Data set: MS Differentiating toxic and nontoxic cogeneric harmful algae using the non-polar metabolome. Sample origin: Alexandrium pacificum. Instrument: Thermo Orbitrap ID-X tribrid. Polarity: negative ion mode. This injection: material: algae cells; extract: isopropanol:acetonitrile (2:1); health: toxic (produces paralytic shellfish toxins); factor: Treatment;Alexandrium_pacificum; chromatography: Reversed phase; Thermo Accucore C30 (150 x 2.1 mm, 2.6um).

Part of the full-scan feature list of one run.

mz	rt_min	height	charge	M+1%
613.432	2.16	7.8e5	1	64
854.491	2.16	6.7e5	1	52
621.437	2.16	6.2e5	-	-
452.347	2.16	6.2e5	-	-
665.463	2.16	5.8e5	1	49
720.352	2.16	5.8e5	-	-
623.416	2.16	5.4e5	-	-
753.516	2.16	5.2e5	1	57
751.500	2.16	4.9e5	-	-
723.469	2.16	4.9e5	1	41
377.236	2.16	4.8e5	-	-
571.421	2.16	4.2e5	-	-
723.417	2.16	3.8e5	-	-
501.267	2.16	3.7e5	-	-
783.526	2.16	3.6e5	-	-
853.569	2.16	3.5e5	-	-
514.384	2.16	3.1e5	-	-
867.584	2.16	3.0e5	-	-
657.494	2.16	2.3e5	-	-
779.495	2.16	2.2e5	-	-
691.479	2.16	2.1e5	-	-
747.367	2.17	9.2e5	2	67
755.420	2.17	8.9e5	1	38
448.279	2.17	6.6e5	-	-
707.474	2.17	4.3e5	-	-
395.262	2.17	3.6e5	-	-
735.505	2.17	3.4e5	-	-
705.404	2.17	3.4e5	-	-
385.332	2.17	2.5e5	-	-
1005.507	2.17	2.1e5	-	-
684.514	2.17	2.1e5	-	-
681.296	2.17	9.5e5	1	32
355.321	2.17	7.4e5	-	-
1283.546	2.17	4.6e5	1	62
710.493	2.17	3.5e5	-	-
788.496	2.17	2.8e5	-	-
837.573	2.17	2.3e5	-	-
807.527	2.17	1.8e5	-	-
879.478	2.18	8.1e5	1	44
1261.381	2.18	4.2e5	-	-
